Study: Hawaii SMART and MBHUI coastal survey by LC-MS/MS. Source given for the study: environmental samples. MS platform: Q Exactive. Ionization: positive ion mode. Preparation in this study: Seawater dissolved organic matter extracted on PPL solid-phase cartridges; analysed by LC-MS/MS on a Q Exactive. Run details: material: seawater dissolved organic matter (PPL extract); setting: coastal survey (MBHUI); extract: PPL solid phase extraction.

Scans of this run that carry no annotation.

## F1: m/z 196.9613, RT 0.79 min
90.9772 (100), 80.9485 (94), 196.9615 (27), 179.1068 (13), 120.8786 (6), 133.1013 (5), 186.9773 (5), 107.0859 (5), 135.1168 (5), 151.0757 (4), 161.0960 (4), 137.0963 (4), 137.0598 (4), 109.0652 (4), 105.0703 (3), 168.9667 (3), 179.0705 (3), 95.0859 (3), 93.0706 (3), 123.0806 (3), 151.1121 (3), 109.1015 (3), 81.0705 (3), 95.0497 (2), 91.0548 (2), 88.9785 (2), 123.0448 (2), 133.0338 (2), 119.0858 (1), 167.8763 (1)

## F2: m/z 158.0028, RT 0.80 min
125.0027 (100), 106.9923 (80), 97.0081 (57), 78.9977 (18), 158.0029 (2), 130.0080 (1)

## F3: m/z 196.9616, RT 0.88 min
90.9772 (100), 80.9485 (52), 196.9612 (36), 186.9775 (11), 179.1061 (8), 84.9602 (8), 168.9662 (6), 133.1015 (4), 107.0860 (4), 137.0964 (4), 182.9559 (4), 120.8788 (3), 137.0597 (3), 151.0750 (3), 88.9531 (3), 82.9457 (3), 88.9787 (3), 135.1174 (3), 95.0495 (2), 102.9707 (2), 161.0968 (2), 105.0704 (2), 151.1112 (2), 109.1015 (2), 109.0652 (2), 158.9830 (2), 123.0808 (2), 97.0651 (2), 179.0696 (1), 93.0706 (1), 111.9597 (1), 120.9812 (1), 124.9017 (1), 81.9080 (1)

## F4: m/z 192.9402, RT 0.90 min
84.9603 (100), 175.1525 (64), 107.9603 (60), 102.9707 (27), 120.9811 (20), 151.9497 (17), 157.1420 (16), 99.1002 (14), 169.9604 (10), 124.8977 (9), 111.0237 (8), 97.0081 (8), 98.0970 (7), 80.9485 (6), 117.1111 (5), 120.0526 (4), 166.9607 (4), 116.1072 (4), 121.0076 (3), 82.9455 (3), 174.9816 (3), 119.0495 (3), 139.0179 (3), 184.9701 (2), 164.9827 (2), 119.0857 (2), 147.1168 (2), 99.0940 (2), 105.0701 (2), 138.9913 (2), 182.9564 (2), 147.0802 (1), 170.9759 (1), 146.9872 (1), 97.0845 (1), 78.9975 (1)

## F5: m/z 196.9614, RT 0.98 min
80.9485 (100), 90.9772 (65), 196.9616 (13), 179.1073 (3), 186.9764 (3), 88.9788 (3), 133.1013 (2), 135.1170 (2), 107.0859 (2), 161.0958 (2), 137.0596 (1), 137.0958 (1), 109.0653 (1), 84.9602 (1), 168.9670 (1), 151.0751 (1), 95.0861 (1), 123.0809 (1), 82.9455 (1)

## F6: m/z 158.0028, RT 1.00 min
125.0027 (100), 106.9923 (81), 97.0081 (57), 78.9976 (17), 84.9603 (11), 102.9707 (3), 158.0029 (2), 120.9812 (2), 148.0182 (1)

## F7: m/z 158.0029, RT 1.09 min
125.0027 (100), 106.9923 (77), 97.0081 (56), 78.9977 (17), 84.9603 (5), 158.0030 (2), 102.9706 (2)

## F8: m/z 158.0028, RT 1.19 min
125.0027 (100), 106.9923 (84), 97.0080 (55), 78.9976 (17), 158.0028 (3), 130.0079 (1), 148.0185 (1)

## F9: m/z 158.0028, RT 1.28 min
125.0027 (100), 106.9923 (78), 97.0081 (56), 78.9977 (17), 158.0028 (2), 130.0081 (1)

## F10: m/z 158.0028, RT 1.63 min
125.0027 (100), 106.9923 (74), 97.0081 (54), 78.9976 (17), 158.0027 (2), 130.0080 (1), 111.9683 (1)

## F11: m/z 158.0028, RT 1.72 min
125.0027 (100), 106.9923 (79), 97.0081 (57), 78.9977 (18), 158.0029 (2), 130.0079 (2), 111.9685 (1)

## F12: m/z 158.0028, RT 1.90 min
125.0027 (100), 106.9924 (76), 97.0081 (57), 78.9977 (17), 158.0030 (2), 111.9684 (2), 130.0086 (1), 134.9729 (1)

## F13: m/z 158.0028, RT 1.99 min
125.0027 (100), 106.9923 (75), 97.0081 (55), 78.9977 (16), 158.0025 (2), 111.9686 (2), 130.0083 (1), 127.0069 (1), 148.0183 (1)

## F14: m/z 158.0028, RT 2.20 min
125.0027 (100), 106.9923 (74), 97.0081 (57), 78.9977 (18), 111.9687 (2), 158.0028 (2), 134.9726 (1)

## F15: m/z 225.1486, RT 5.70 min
207.1379 (100), 99.0445 (68), 225.1475 (53), 85.0290 (46), 123.1170 (40), 107.0859 (35), 123.0806 (31), 149.0962 (28), 109.0651 (24), 137.0962 (24), 167.1065 (23), 109.1014 (21), 121.1013 (21), 183.1379 (19), 189.1274 (19), 165.1274 (18), 95.0860 (18), 119.0856 (17), 147.1167 (17), 151.0752 (15), 81.0705 (14), 125.0965 (14), 161.1322 (14), 105.0703 (13), 207.1011 (13), 97.0652 (13), 179.1064 (13), 93.0703 (12), 161.0960 (11), 165.0910 (10), 133.1012 (10), 83.0861 (9), 95.0498 (9), 139.1115 (9), 135.0806 (8), 179.1428 (7)

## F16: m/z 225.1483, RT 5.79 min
207.1379 (100), 99.0445 (63), 225.1470 (61), 107.0859 (46), 109.1015 (37), 137.0961 (35), 123.0807 (35), 121.1013 (33), 149.0962 (32), 109.0652 (26), 95.0860 (25), 119.0858 (25), 189.1276 (25), 179.1068 (24), 165.1278 (22), 207.1022 (22), 167.1069 (21), 183.1380 (20), 147.1168 (20), 97.0651 (19), 161.1325 (17), 93.0703 (17), 81.0706 (16), 105.0702 (15), 161.0962 (15), 165.0913 (15), 95.0497 (15), 125.0963 (14), 85.0291 (14), 123.1167 (13), 151.0751 (13), 133.1011 (12), 151.1120 (11), 85.0655 (11), 83.0862 (10), 135.1173 (10)

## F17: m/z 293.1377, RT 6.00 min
293.1365 (100), 245.1176 (23), 257.1176 (22), 173.0962 (21), 201.0911 (21), 125.0601 (19), 219.1008 (13), 133.0649 (13), 97.0655 (13), 157.1014 (13), 275.1303 (12), 211.1122 (12), 185.0962 (11), 231.1016 (11), 275.1640 (11), 239.1059 (10), 199.1121 (10), 229.1218 (10), 135.0806 (9), 159.0802 (8), 247.1324 (7), 242.0941 (7), 145.1014 (7), 91.0549 (7), 121.0650 (7), 131.0856 (6), 105.0705 (6), 205.1220 (6), 143.0856 (6), 173.1325 (6), 137.0961 (6), 119.0859 (6), 215.1072 (6), 217.1223 (6), 107.0858 (6), 171.0807 (6)

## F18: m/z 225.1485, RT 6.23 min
207.1380 (100), 225.1473 (65), 149.0962 (49), 85.0290 (48), 179.1067 (45), 95.0860 (44), 123.1171 (44), 121.1014 (44), 123.0807 (39), 119.0858 (39), 107.0858 (38), 165.0909 (37), 109.0653 (32), 99.0445 (31), 109.1016 (30), 161.1324 (29), 189.1273 (29), 81.0706 (27), 147.1169 (26), 165.1276 (25), 161.0962 (23), 137.0961 (23), 151.0755 (22), 105.0704 (21), 147.0806 (21), 93.0703 (21), 133.1015 (21), 207.1015 (18), 141.0913 (17), 151.1114 (16), 91.0546 (16), 97.0654 (15), 83.0496 (15), 95.0496 (14), 125.0962 (14), 145.1012 (14)

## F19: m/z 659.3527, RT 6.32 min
659.3549 (100), 176.1071 (37), 585.3538 (30), 206.1176 (14), 177.1147 (11), 234.1129 (4), 135.0680 (2), 302.0387 (1), 187.0733 (1), 210.0761 (1), 81.0707 (1)

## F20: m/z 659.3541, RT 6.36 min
659.3549 (100), 176.1071 (35), 585.3534 (31), 206.1178 (14), 177.1145 (12), 313.2918 (3), 234.1125 (2), 135.0677 (2), 159.0933 (2), 371.7090 (2), 233.7470 (2), 504.6071 (2)

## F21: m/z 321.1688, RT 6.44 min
321.1686 (100), 303.1592 (18), 145.1012 (11), 87.0446 (11), 146.9820 (11), 119.0859 (10), 285.1499 (10), 257.1536 (10), 243.1386 (9), 95.0860 (9), 157.1013 (9), 105.0705 (8), 107.0860 (8), 83.0497 (8), 275.1645 (8), 161.0965 (8), 261.1489 (8), 109.0652 (8), 151.1119 (7), 121.1016 (7), 131.0858 (7), 215.1439 (7), 93.0704 (7), 81.0706 (6), 91.0550 (6), 149.0965 (6), 303.1944 (6), 123.0809 (6), 187.1122 (6), 135.1177 (5), 159.0808 (5), 275.1285 (5), 229.1229 (5), 175.1124 (5), 159.1175 (5), 109.1016 (5)

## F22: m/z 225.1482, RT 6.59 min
225.1475 (100), 147.1169 (62), 207.1378 (54), 95.0860 (47), 119.0858 (42), 123.0806 (42), 107.0859 (40), 161.1326 (36), 165.1275 (33), 133.1012 (29), 189.1274 (29), 121.1015 (28), 179.1064 (28), 81.0706 (27), 105.0702 (26), 149.0960 (25), 109.1015 (24), 109.0652 (21), 97.0653 (20), 161.0959 (20), 165.0914 (20), 93.0702 (19), 91.0547 (18), 123.1169 (18), 171.1172 (16), 137.0963 (16), 167.1066 (16), 207.1004 (16), 193.1220 (15), 99.0445 (15), 79.0549 (15), 135.1169 (14), 131.0853 (13), 95.0497 (13), 139.0756 (13), 83.0499 (13)

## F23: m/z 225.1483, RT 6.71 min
109.0652 (100), 225.1474 (62), 207.1378 (43), 147.1168 (40), 123.0807 (34), 107.0859 (29), 95.0860 (29), 97.0653 (27), 161.1325 (27), 149.0962 (26), 189.1275 (25), 81.0705 (23), 121.1014 (23), 119.0857 (22), 133.1014 (21), 105.0704 (19), 165.0908 (18), 165.1278 (18), 93.0703 (17), 109.1015 (15), 123.1169 (15), 137.0959 (14), 99.0445 (13), 163.1117 (13), 151.0757 (12), 91.0547 (12), 167.1069 (12), 125.0599 (11), 95.0496 (11), 171.1166 (11), 179.1069 (11), 193.1227 (11), 79.0547 (11), 175.1120 (10), 161.0959 (10), 179.1434 (10)

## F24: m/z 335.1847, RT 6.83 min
335.1836 (100), 317.1746 (21), 299.1645 (17), 317.1365 (17), 271.1700 (15), 107.0860 (13), 133.1012 (12), 257.1542 (12), 105.0702 (11), 93.0703 (11), 235.0906 (11), 145.1013 (10), 95.0496 (10), 187.1124 (10), 114.0917 (9), 121.1014 (9), 119.0858 (9), 243.1382 (9), 137.0965 (9), 171.1173 (9), 109.0652 (8), 161.0962 (8), 131.1183 (8), 81.0705 (8), 159.1171 (8), 135.0805 (7), 275.1263 (7), 243.1750 (7), 157.1015 (7), 299.2005 (7), 289.1432 (7), 233.1539 (7), 183.1168 (7), 253.1598 (7), 149.0964 (7), 121.0648 (7)

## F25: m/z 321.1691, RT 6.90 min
321.1680 (100), 303.1589 (18), 257.1533 (14), 275.1646 (13), 107.0860 (11), 161.0961 (10), 285.1859 (10), 303.1962 (10), 243.1387 (10), 159.1171 (9), 143.0857 (9), 145.1015 (9), 119.0859 (9), 134.0603 (8), 133.1015 (8), 121.1016 (8), 285.1490 (8), 135.0806 (8), 175.1120 (8), 105.0704 (8), 173.1328 (8), 215.1435 (8), 93.0704 (7), 171.1170 (7), 95.0860 (7), 81.0706 (7), 157.1011 (7), 121.0651 (7), 187.1124 (7), 261.1487 (7), 149.0966 (6), 83.0498 (6), 97.0653 (6), 203.1065 (6), 147.1173 (6), 185.1323 (6)

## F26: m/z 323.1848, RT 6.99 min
323.1836 (100), 305.1749 (21), 287.1647 (16), 107.0863 (12), 95.0860 (11), 259.1679 (10), 305.1387 (10), 119.0859 (9), 123.0808 (9), 157.1014 (9), 105.0703 (9), 109.1015 (9), 81.0705 (9), 133.1015 (9), 245.1541 (8), 121.1016 (8), 159.1171 (8), 97.0654 (8), 93.0706 (8), 109.0653 (8), 135.0805 (8), 121.0653 (7), 111.0809 (7), 185.1331 (6), 151.1122 (6), 241.1588 (6), 235.1333 (6), 171.1175 (6), 189.1285 (6), 137.0965 (6), 191.1072 (6), 231.1380 (6), 135.1169 (6), 143.0860 (6), 91.0550 (6), 151.0760 (5)

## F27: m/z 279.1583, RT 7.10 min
279.1569 (100), 261.1480 (15), 233.1533 (11), 215.1429 (10), 219.0561 (10), 119.0859 (9), 219.1384 (9), 133.1012 (9), 95.0859 (9), 243.1381 (8), 145.1014 (8), 173.1327 (8), 107.0859 (8), 87.0810 (8), 149.0235 (8), 159.1173 (7), 121.1014 (7), 109.0651 (7), 135.0806 (7), 105.0703 (6), 93.0703 (6), 149.0963 (6), 109.1017 (6), 161.0968 (6), 175.1117 (6), 99.0443 (5), 83.0496 (5), 81.0705 (5), 131.0856 (5), 177.0907 (5), 95.0495 (5), 173.0963 (5), 121.0651 (5), 137.0957 (5), 201.1274 (5), 171.1169 (5)

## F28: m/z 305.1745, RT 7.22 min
305.1738 (100), 287.1649 (35), 259.1695 (20), 269.1538 (20), 145.1013 (18), 119.0859 (18), 159.1168 (17), 245.1521 (17), 185.1324 (16), 171.1171 (15), 241.1582 (15), 287.1283 (14), 157.1011 (14), 161.0963 (13), 105.0704 (13), 173.1326 (13), 107.0857 (12), 131.0855 (12), 93.0705 (12), 133.1014 (12), 147.1171 (12), 259.1334 (12), 97.0654 (11), 203.1069 (11), 95.0860 (11), 143.0857 (11), 123.0807 (10), 201.1279 (10), 81.0705 (10), 199.1115 (10), 287.2022 (10), 149.0965 (10), 135.0806 (10), 187.1117 (10), 79.0548 (10), 199.1484 (9)

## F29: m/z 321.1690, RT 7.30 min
321.1675 (100), 303.1584 (20), 257.1538 (15), 107.0860 (12), 285.1483 (11), 105.0702 (10), 145.1013 (10), 275.1644 (10), 121.1012 (10), 133.1012 (10), 303.1945 (10), 285.1848 (9), 81.0704 (9), 157.1012 (9), 261.1488 (9), 173.1329 (9), 97.0652 (9), 109.0651 (8), 171.1166 (8), 147.1163 (8), 159.1167 (8), 93.0702 (8), 161.0954 (8), 95.0860 (8), 175.1130 (8), 119.0861 (7), 183.1173 (7), 201.1278 (7), 159.0804 (7), 215.1434 (7), 123.0804 (6), 135.0809 (6), 91.0547 (6), 173.0959 (6), 137.0959 (6), 131.0857 (6)

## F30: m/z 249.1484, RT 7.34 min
249.1473 (100), 231.1378 (35), 203.1433 (23), 189.1275 (18), 231.1018 (16), 119.0858 (15), 157.1014 (14), 107.0857 (14), 145.1012 (13), 213.1272 (12), 133.1015 (12), 131.0858 (11), 121.1014 (11), 147.1172 (11), 143.0855 (11), 109.0651 (11), 185.1331 (11), 105.0704 (11), 159.1167 (10), 81.0704 (10), 161.0962 (10), 161.1325 (10), 123.0804 (10), 147.0807 (10), 95.0859 (10), 93.0703 (9), 165.0912 (9), 185.0960 (9), 91.0550 (9), 95.0498 (8), 149.0964 (8), 97.0651 (8), 171.1170 (8), 203.1067 (8), 231.1738 (7), 189.0912 (7)

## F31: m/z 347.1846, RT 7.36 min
347.1833 (100), 329.1748 (20), 283.1692 (10), 301.1799 (9), 107.0857 (8), 121.1014 (7), 157.1014 (7), 145.1015 (7), 171.1173 (7), 311.1648 (7), 95.0858 (6), 123.0806 (6), 109.1018 (6), 185.1328 (6), 119.0860 (6), 287.1635 (6), 329.2124 (5), 147.1167 (5), 135.0809 (5), 199.1114 (5), 121.0648 (5), 183.1172 (5), 131.0852 (5), 161.0959 (5), 81.0704 (5), 269.1548 (5), 227.1436 (5), 179.1065 (5), 109.0655 (4), 209.1330 (4), 173.0970 (4), 329.1374 (4), 177.0918 (4), 283.2040 (4), 283.1331 (4), 143.0855 (4)

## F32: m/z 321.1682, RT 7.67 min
321.1681 (100), 91.0547 (9), 303.1593 (8), 303.1959 (7), 285.1858 (6), 257.1540 (6), 107.0860 (6), 275.1645 (6), 229.2360 (5), 119.0857 (5), 121.1016 (5), 133.1015 (4), 81.0706 (4), 93.0705 (4), 109.1019 (4), 285.1489 (4), 157.1008 (4), 95.0860 (4), 159.1170 (4), 161.0957 (4), 105.0703 (4), 145.1013 (4), 261.1855 (3), 229.1593 (3), 83.0497 (3), 175.1121 (3), 173.1331 (3), 109.0652 (3), 243.1385 (3), 92.0582 (3), 147.1173 (3), 123.0808 (3), 149.0962 (3), 131.0858 (3), 187.1122 (3), 137.0964 (3)

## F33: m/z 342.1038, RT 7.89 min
324.0934 (100), 182.0965 (36), 285.0097 (32), 284.0260 (15), 268.9783 (14), 308.0623 (10), 342.1033 (8), 303.0204 (6), 296.1283 (5), 282.0461 (4), 307.1908 (3), 266.0152 (3), 292.0306 (3), 283.0306 (3), 89.0601 (3), 146.0962 (2), 289.1796 (2), 182.1539 (2), 95.0859 (2), 279.1594 (2), 266.9984 (2), 271.1699 (2), 107.0858 (2), 285.0424 (2), 325.2010 (2), 261.1849 (2), 95.0498 (2), 131.0730 (1), 180.1380 (1), 119.0858 (1), 139.0154 (1), 133.1012 (1), 81.0704 (1), 123.0807 (1), 289.1443 (1), 325.1661 (1)

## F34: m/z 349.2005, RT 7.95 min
349.1998 (100), 331.1909 (36), 313.1801 (17), 285.1854 (16), 107.0860 (15), 121.1012 (13), 159.1163 (13), 145.1016 (13), 95.0861 (12), 93.0704 (11), 171.1170 (11), 331.1530 (11), 133.1009 (10), 109.0653 (10), 119.0859 (10), 303.1969 (9), 147.1170 (9), 157.1014 (9), 105.0703 (9), 163.1118 (8), 131.0861 (8), 81.0706 (8), 185.1331 (7), 135.0809 (7), 173.0966 (7), 183.1167 (7), 135.1169 (7), 149.0963 (7), 201.1281 (7), 85.0654 (7), 153.0915 (7), 151.0760 (7), 303.1599 (7), 97.0652 (7), 109.1015 (7), 161.0964 (7)

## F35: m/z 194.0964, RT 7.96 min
194.0966 (100), 120.0528 (45), 121.0554 (42), 119.0494 (9), 101.0794 (2), 110.0684 (2), 92.0579 (1), 109.0651 (1), 91.0547 (1), 100.0762 (1), 102.0807 (1), 112.0762 (1), 111.0718 (1), 93.0610 (1)

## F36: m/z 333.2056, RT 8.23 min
333.2048 (100), 315.1953 (41), 145.1014 (21), 297.1853 (20), 287.1642 (20), 315.1582 (19), 171.1165 (16), 121.1014 (15), 287.2004 (15), 157.1013 (15), 107.0858 (15), 159.1173 (14), 119.0859 (14), 81.0704 (14), 109.1016 (13), 269.1896 (13), 269.1542 (12), 105.0703 (12), 217.1226 (12), 123.0808 (12), 95.0859 (11), 131.0855 (11), 273.1842 (11), 109.0651 (11), 97.0652 (10), 133.1012 (10), 147.1167 (10), 95.0496 (10), 245.1534 (10), 187.1116 (10), 93.0704 (9), 149.0962 (9), 209.1340 (9), 135.1170 (9), 297.1485 (9), 185.1327 (9)

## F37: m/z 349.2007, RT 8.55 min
349.1989 (100), 331.1902 (24), 285.1840 (19), 107.0858 (19), 313.1803 (16), 81.0706 (16), 119.0859 (16), 95.0860 (15), 121.1016 (14), 133.1013 (13), 159.1173 (13), 161.0955 (13), 109.1015 (13), 85.0289 (12), 147.1172 (12), 145.1011 (12), 91.0547 (11), 105.0703 (11), 171.1171 (10), 173.1325 (10), 271.1704 (9), 109.0653 (9), 289.1801 (9), 97.0652 (9), 197.1324 (8), 303.1967 (8), 157.1014 (8), 215.1429 (8), 93.0702 (8), 173.0957 (8), 125.0963 (8), 149.0961 (8), 123.0806 (8), 187.1124 (7), 111.0811 (7), 201.1279 (7)

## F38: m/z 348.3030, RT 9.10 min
91.0548 (100), 256.2635 (61), 312.3260 (16), 240.2685 (8), 238.2529 (4), 136.1119 (3), 83.0861 (2), 156.1747 (2), 119.0858 (2), 331.1890 (2), 184.2056 (2), 330.3138 (2), 97.1016 (2), 313.1770 (1), 271.1692 (1), 81.0706 (1), 158.1907 (1)

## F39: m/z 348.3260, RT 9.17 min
348.3300 (100), 91.0548 (49), 256.2635 (26), 312.3262 (8), 240.2686 (5), 136.1122 (2), 238.2531 (2), 83.0861 (1), 156.1749 (1), 119.0859 (1), 184.2060 (1), 330.3163 (1), 97.1019 (1), 95.0859 (1), 331.1914 (1), 84.0812 (1), 81.0706 (1), 158.1897 (1), 313.1774 (1), 109.1018 (1)

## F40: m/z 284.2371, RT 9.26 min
284.2373 (100), 248.1728 (1), 127.1117 (1), 212.1519 (1), 266.1833 (1), 156.1750 (1), 95.0860 (1), 81.0704 (1)
